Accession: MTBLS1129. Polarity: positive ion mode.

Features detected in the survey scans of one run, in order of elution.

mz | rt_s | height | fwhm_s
477.225 | 413 | 4.4e3 | 3
505.225 | 413 | 3.6e3 | 22
387.206 | 413 | 3.4e3 | 3
260.638 | 414 | 1.1e4 | 3
360.361 | 414 | 9.6e3 | 3
285.241 | 414 | 6.2e3 | 3
375.249 | 414 | 9.9e3 | 7
353.267 | 414 | 7.1e3 | 3
104.106 | 415 | 1.9e4 | 4
546.354 | 415 | 1.5e4 | 3
281.662 | 415 | 1.4e4 | 3
608.323 | 415 | 5.1e3 | 3
354.282 | 415 | 3.9e3 | 57
490.328 | 415 | 4.7e3 | 4
343.286 | 415 | 5.1e3 | 16
217.101 | 416 | 6.7e3 | 2
273.914 | 417 | 4.8e3 | 3
225.911 | 417 | 6.6e3 | 32
255.942 | 417 | 9.4e3 | 3
115.963 | 417 | 6.5e3 | 74
272.933 | 418 | 5.1e3 | 5
118.121 | 418 | 1.4e4 | 5
239.966 | 418 | 7.4e3 | 7
309.203 | 418 | 5.8e3 | 3
478.327 | 418 | 5.8e3 | 4
273.917 | 419 | 5.3e3 | 5
297.239 | 419 | 5.0e3 | 4
688.519 | 419 | 4.6e3 | 4
124.957 | 419 | 3.4e3 | 28
312.361 | 419 | 8.7e3 | 3
472.366 | 419 | 3.1e3 | 3
229.142 | 420 | 3.8e3 | 4
644.492 | 420 | 6.4e3 | 3
339.288 | 420 | 4.5e3 | 7
387.206 | 420 | 2.5e4 | 3
191.616 | 420 | 6.9e3 | 3
171.102 | 420 | 5.9e3 | 3
441.186 | 420 | 5.1e3 | 3
628.386 | 420 | 4.7e3 | 4
413.266 | 420 | 4.7e3 | 18
475.281 | 420 | 4.0e3 | 4
404.195 | 420 | 3.2e3 | 3
180.110 | 420 | 3.1e3 | 3
338.344 | 421 | 8.9e3 | 1
231.910 | 421 | 6.4e3 | 4
151.034 | 421 | 5.5e3 | 17
216.950 | 421 | 3.2e3 | 32
118.064 | 421 | 1.3e4 | 6
258.130 | 421 | 4.2e3 | 9
325.236 | 421 | 3.8e3 | 3
411.762 | 421 | 1.5e4 | 2
806.564 | 421 | 1.2e4 | 3
832.580 | 421 | 9.0e3 | 2
448.290 | 421 | 8.2e3 | 3
804.551 | 421 | 7.1e3 | 2
766.573 | 421 | 6.8e3 | 2
600.467 | 421 | 6.7e3 | 3
811.601 | 421 | 6.2e3 | 6
754.532 | 421 | 5.8e3 | 2
579.269 | 421 | 5.6e3 | 4
589.177 | 421 | 4.5e3 | 4
605.249 | 421 | 4.0e3 | 3
822.518 | 421 | 3.9e3 | 3
403.232 | 421 | 3.6e3 | 3
495.239 | 421 | 3.4e3 | 4
620.195 | 421 | 3.1e3 | 3
802.526 | 421 | 3.0e3 | 2
529.256 | 422 | 1.2e4 | 3
588.255 | 422 | 1.0e4 | 3
583.265 | 422 | 8.8e3 | 4
302.615 | 422 | 8.6e3 | 4
530.255 | 422 | 5.3e3 | 3
577.249 | 422 | 4.7e3 | 3
650.227 | 422 | 4.0e3 | 3
622.196 | 422 | 3.8e3 | 4
581.248 | 422 | 3.7e3 | 1
367.179 | 422 | 3.2e3 | 4
269.643 | 422 | 2.5e4 | 4
504.536 | 422 | 2.1e4 | 2
483.949 | 422 | 1.2e4 | 2
500.244 | 422 | 1.2e4 | 4
273.163 | 422 | 1.2e4 | 4
464.536 | 422 | 1.2e4 | 2
985.611 | 422 | 1.0e4 | 3
421.269 | 422 | 9.9e3 | 5
520.773 | 422 | 9.6e3 | 3
512.283 | 422 | 8.2e3 | 3
493.810 | 422 | 7.7e3 | 3
760.927 | 422 | 7.4e3 | 2
279.612 | 422 | 5.9e3 | 4
271.980 | 422 | 5.9e3 | 4
291.138 | 422 | 4.5e3 | 2
459.215 | 422 | 4.3e3 | 3
940.537 | 422 | 4.3e3 | 3
270.622 | 422 | 4.2e3 | 2
311.602 | 422 | 4.2e3 | 3
611.923 | 422 | 3.6e3 | 4
958.543 | 422 | 3.5e3 | 2
769.917 | 422 | 3.3e3 | 2
518.255 | 422 | 1.8e4 | 4
480.404 | 422 | 1.2e4 | 3
713.376 | 422 | 1.1e4 | 2
252.649 | 422 | 4.1e3 | 4
290.138 | 422 | 1.0e4 | 4
424.770 | 422 | 6.0e3 | 3
503.288 | 422 | 3.4e3 | 2
556.443 | 423 | 5.8e3 | 3
550.287 | 423 | 5.4e3 | 3
781.951 | 423 | 4.9e3 | 3
237.219 | 423 | 3.9e3 | 4
432.784 | 423 | 3.6e3 | 2
329.268 | 423 | 3.2e3 | 3
514.332 | 423 | 1.4e4 | 3
541.295 | 423 | 1.1e4 | 3
531.307 | 423 | 1.0e4 | 3
273.670 | 423 | 6.6e3 | 4
291.650 | 423 | 5.2e3 | 3
445.792 | 423 | 5.1e3 | 3
500.801 | 423 | 4.5e3 | 3
533.809 | 423 | 3.2e3 | 3
530.378 | 423 | 2.4e4 | 3
526.023 | 423 | 1.9e4 | 2
282.669 | 423 | 1.4e4 | 3
184.072 | 423 | 9.3e3 | 4
627.471 | 423 | 8.6e3 | 2
808.030 | 423 | 4.0e3 | 2
794.992 | 423 | 3.9e3 | 3
526.178 | 423 | 3.8e3 | 1
177.957 | 423 | 3.8e3 | 5
580.290 | 423 | 3.2e3 | 4
299.654 | 423 | 3.1e3 | 4
619.296 | 423 | 3.0e3 | 4
290.669 | 424 | 2.3e4 | 4
646.280 | 424 | 1.4e4 | 3
552.330 | 424 | 9.6e3 | 3
294.187 | 424 | 7.9e3 | 3
554.333 | 424 | 7.4e3 | 3
311.163 | 424 | 7.2e3 | 3
315.649 | 424 | 7.0e3 | 4
535.356 | 424 | 6.4e3 | 3
291.646 | 424 | 5.6e3 | 4
805.026 | 424 | 5.0e3 | 2
628.294 | 424 | 3.0e3 | 3
290.665 | 424 | 2.4e4 | 4
625.312 | 424 | 1.5e4 | 3
592.346 | 424 | 1.0e4 | 4
332.627 | 424 | 8.1e3 | 3
512.418 | 424 | 7.8e3 | 3
303.192 | 424 | 6.1e3 | 4
553.328 | 424 | 4.3e3 | 3
312.160 | 424 | 4.0e3 | 4
333.623 | 424 | 3.5e3 | 4
323.638 | 424 | 1.7e4 | 4
626.303 | 424 | 9.6e3 | 4
614.339 | 424 | 8.6e3 | 4
512.413 | 424 | 8.2e3 | 4
630.305 | 424 | 6.0e3 | 3
623.289 | 424 | 3.2e3 | 3
600.402 | 425 | 5.4e3 | 3
370.366 | 426 | 1.6e4 | 3
424.364 | 427 | 3.3e3 | 3
407.337 | 427 | 3.2e3 | 3
184.002 | 427 | 5.8e3 | 7
429.318 | 427 | 5.6e3 | 3
239.966 | 427 | 5.1e3 | 7
273.914 | 427 | 4.2e3 | 2
229.142 | 427 | 4.0e3 | 4
272.933 | 427 | 3.4e3 | 9
441.297 | 428 | 7.1e3 | 3
385.292 | 428 | 5.5e3 | 3
494.313 | 428 | 3.9e3 | 3
396.383 | 428 | 6.0e3 | 3
297.239 | 428 | 5.0e3 | 4
273.646 | 428 | 4.8e3 | 3
472.361 | 428 | 3.9e3 | 21
367.320 | 428 | 3.9e3 | 3
490.327 | 428 | 3.4e3 | 3
530.323 | 428 | 8.7e3 | 3
425.266 | 429 | 2.4e4 | 3
403.283 | 429 | 8.5e3 | 3
238.222 | 429 | 5.2e3 | 3
351.250 | 429 | 2.1e4 | 3
348.242 | 429 | 1.3e4 | 2
430.209 | 429 | 1.1e4 | 3
294.670 | 429 | 9.8e3 | 3
334.205 | 429 | 8.1e3 | 3
204.624 | 429 | 6.4e3 | 3
481.199 | 429 | 6.3e3 | 3
515.146 | 429 | 4.0e3 | 3
219.210 | 429 | 1.4e4 | 3
572.368 | 429 | 1.3e4 | 3
397.243 | 429 | 1.0e4 | 3
497.174 | 429 | 7.5e3 | 3
293.177 | 429 | 6.3e3 | 3
193.116 | 429 | 6.0e3 | 3
367.214 | 429 | 4.9e3 | 3
255.232 | 429 | 4.7e3 | 3
535.396 | 429 | 3.6e3 | 3
634.339 | 429 | 3.1e3 | 3
513.146 | 429 | 3.1e3 | 3
450.313 | 430 | 5.2e3 | 3
530.344 | 431 | 7.9e3 | 3
507.271 | 431 | 2.0e4 | 3
341.305 | 431 | 9.6e3 | 9
217.104 | 431 | 6.9e3 | 10
421.272 | 431 | 3.4e3 | 10
118.121 | 431 | 1.3e4 | 7
564.262 | 431 | 9.9e3 | 5
232.890 | 431 | 3.6e3 | 10
548.296 | 432 | 1.5e4 | 9
282.635 | 432 | 8.5e3 | 5
485.113 | 432 | 3.1e3 | 2
582.234 | 432 | 3.0e3 | 5
354.289 | 432 | 3.6e3 | 5
124.957 | 432 | 3.3e3 | 54
409.167 | 433 | 3.0e3 | 2
359.150 | 433 | 9.2e3 | 3
325.202 | 433 | 4.6e3 | 3
285.221 | 433 | 5.8e3 | 3
806.565 | 433 | 1.8e4 | 5
766.570 | 433 | 1.0e4 | 5
546.352 | 433 | 9.1e3 | 3
754.534 | 433 | 8.4e3 | 5
741.536 | 433 | 6.5e3 | 4
802.536 | 433 | 6.1e3 | 4
666.477 | 433 | 5.2e3 | 6
283.137 | 433 | 4.8e3 | 6
603.925 | 433 | 4.0e3 | 5
589.250 | 433 | 3.9e3 | 5
835.667 | 433 | 3.4e3 | 4
834.601 | 433 | 3.2e3 | 7
479.245 | 433 | 3.1e3 | 4
824.550 | 433 | 3.1e3 | 5
969.595 | 434 | 2.4e4 | 3
550.282 | 434 | 2.0e4 | 4
484.251 | 434 | 2.0e4 | 4
832.580 | 434 | 1.3e4 | 4
502.260 | 434 | 1.2e4 | 4
118.064 | 434 | 1.1e4 | 3
804.548 | 434 | 1.1e4 | 4
450.331 | 434 | 1.1e4 | 3
567.271 | 434 | 9.7e3 | 4
466.942 | 434 | 8.1e3 | 2
261.646 | 434 | 8.0e3 | 3
513.263 | 434 | 7.2e3 | 3
987.568 | 434 | 7.0e3 | 3
735.418 | 434 | 6.8e3 | 3
893.552 | 434 | 5.2e3 | 3
865.524 | 434 | 4.4e3 | 3
514.263 | 434 | 4.4e3 | 3
496.287 | 434 | 4.2e3 | 3
828.548 | 434 | 4.2e3 | 4
830.563 | 434 | 4.0e3 | 4
565.262 | 434 | 4.0e3 | 7
975.610 | 434 | 3.6e3 | 3
926.556 | 434 | 3.5e3 | 3
254.154 | 434 | 3.3e3 | 3
312.326 | 434 | 1.9e4 | 3
448.318 | 434 | 1.9e4 | 3
488.538 | 434 | 1.7e4 | 3
467.938 | 434 | 1.4e4 | 3
534.302 | 434 | 1.3e4 | 4
429.779 | 434 | 1.1e4 | 2
392.290 | 434 | 1.1e4 | 4
931.648 | 434 | 1.1e4 | 3
477.315 | 434 | 1.0e4 | 3
506.292 | 434 | 7.6e3 | 4
504.776 | 434 | 6.2e3 | 3
271.616 | 434 | 6.1e3 | 4
561.251 | 434 | 5.8e3 | 4
478.326 | 434 | 5.6e3 | 16
953.624 | 434 | 5.5e3 | 3
783.568 | 434 | 5.4e3 | 11
802.526 | 434 | 4.9e3 | 3
423.286 | 434 | 4.9e3 | 3
991.579 | 434 | 4.5e3 | 3
472.341 | 434 | 3.9e3 | 3
634.233 | 434 | 3.6e3 | 5
425.302 | 434 | 3.5e3 | 2
736.937 | 434 | 3.4e3 | 3
262.627 | 434 | 3.4e3 | 4
796.527 | 434 | 3.0e3 | 6
337.274 | 434 | 1.7e4 | 3
263.237 | 434 | 1.3e4 | 3
523.248 | 434 | 1.1e4 | 4
282.143 | 434 | 8.5e3 | 2
572.264 | 434 | 8.0e3 | 4
265.166 | 434 | 6.5e3 | 4
439.236 | 434 | 6.4e3 | 3
245.224 | 434 | 6.0e3 | 3
563.274 | 434 | 4.5e3 | 4
377.266 | 434 | 4.4e3 | 3
294.617 | 434 | 4.3e3 | 4
768.553 | 435 | 3.3e3 | 3
533.387 | 435 | 1.5e4 | 90
441.779 | 435 | 3.3e3 | 2
379.283 | 435 | 1.6e4 | 3
209.119 | 435 | 7.0e3 | 3
274.673 | 435 | 5.4e3 | 4
274.168 | 435 | 3.9e3 | 5
401.266 | 436 | 1.6e4 | 3
273.663 | 436 | 4.7e3 | 4
104.106 | 436 | 1.4e4 | 5
485.112 | 436 | 2.5e4 | 3
445.120 | 436 | 4.7e3 | 3
388.392 | 437 | 6.4e3 | 3
282.277 | 437 | 3.8e3 | 4
258.130 | 437 | 3.7e3 | 9
494.316 | 437 | 4.0e3 | 7
447.134 | 437 | 3.0e3 | 3
317.178 | 438 | 2.5e4 | 3
335.150 | 438 | 1.3e4 | 3
301.200 | 438 | 4.5e3 | 3
273.917 | 438 | 3.4e3 | 4
385.165 | 438 | 3.4e3 | 3
197.172 | 438 | 1.4e4 | 297
118.121 | 438 | 1.3e4 | 3
444.440 | 439 | 3.5e3 | 8
514.327 | 439 | 9.2e3 | 3
482.418 | 440 | 1.5e4 | 3
456.226 | 440 | 1.5e4 | 3
393.230 | 440 | 1.2e4 | 3
189.130 | 440 | 1.0e4 | 3
551.398 | 440 | 3.9e3 | 2
354.283 | 440 | 3.8e3 | 9
319.195 | 440 | 2.3e4 | 3
423.259 | 440 | 1.7e4 | 3
206.106 | 440 | 9.1e3 | 3
411.204 | 440 | 8.8e3 | 3
548.403 | 440 | 7.6e3 | 4
507.216 | 440 | 7.5e3 | 3
523.187 | 440 | 7.0e3 | 3
366.268 | 440 | 5.8e3 | 3
360.222 | 440 | 5.7e3 | 3
461.217 | 440 | 5.4e3 | 2
541.164 | 440 | 4.6e3 | 3
207.104 | 440 | 3.9e3 | 3
479.192 | 440 | 3.5e3 | 3
540.173 | 440 | 3.1e3 | 3
427.286 | 441 | 7.4e3 | 2
539.161 | 441 | 5.1e3 | 3
534.389 | 441 | 3.4e3 | 42
311.255 | 442 | 3.7e3 | 6
340.393 | 443 | 7.1e3 | 4
229.142 | 443 | 4.6e3 | 3
326.305 | 443 | 3.6e3 | 4
493.313 | 443 | 1.6e4 | 3
201.974 | 443 | 4.2e3 | 51
167.986 | 443 | 3.5e3 | 52
371.264 | 444 | 1.4e4 | 57
273.917 | 444 | 3.7e3 | 12
148.086 | 444 | 3.1e3 | 21
145.954 | 444 | 3.6e3 | 32
337.104 | 444 | 4.2e3 | 17
538.341 | 444 | 3.5e3 | 14
384.384 | 444 | 8.1e3 | 3
713.376 | 444 | 7.6e3 | 3
371.765 | 444 | 6.2e3 | 65
305.247 | 444 | 3.2e3 | 2
496.340 | 445 | 6.9e3 | 3
398.761 | 445 | 3.2e3 | 27
614.484 | 445 | 3.2e3 | 4
118.121 | 445 | 1.6e4 | 13
143.959 | 445 | 8.3e3 | 22
217.104 | 445 | 7.9e3 | 15
514.327 | 446 | 1.0e4 | 4
494.358 | 446 | 5.7e3 | 2
570.457 | 446 | 3.4e3 | 3
515.352 | 446 | 3.1e3 | 9
538.385 | 446 | 6.3e3 | 2
308.189 | 447 | 5.3e3 | 3
369.186 | 447 | 5.2e3 | 3
467.372 | 447 | 3.6e3 | 2
326.162 | 447 | 3.6e3 | 3
165.091 | 447 | 3.6e3 | 3
373.210 | 448 | 1.6e4 | 3
311.236 | 448 | 1.1e4 | 3
351.218 | 448 | 9.3e3 | 3
518.359 | 448 | 7.1e3 | 3
526.431 | 448 | 3.6e3 | 4
435.180 | 448 | 6.8e3 | 3
497.148 | 448 | 3.5e3 | 3
623.316 | 449 | 1.0e4 | 11
565.313 | 449 | 4.6e3 | 11
354.280 | 449 | 3.9e3 | 2
460.268 | 449 | 3.4e3 | 20
480.345 | 449 | 9.2e3 | 4
341.304 | 449 | 7.9e3 | 14
428.335 | 449 | 6.3e3 | 31
412.776 | 449 | 4.6e3 | 28
482.404 | 449 | 3.1e3 | 4
443.333 | 450 | 3.2e3 | 4
343.286 | 450 | 1.3e4 | 18
332.334 | 450 | 1.2e4 | 2
198.941 | 450 | 1.0e4 | 1
310.310 | 450 | 6.1e3 | 6
255.945 | 450 | 4.9e3 | 2
316.932 | 450 | 3.7e3 | 2
583.323 | 451 | 8.8e3 | 12
229.139 | 451 | 4.9e3 | 15
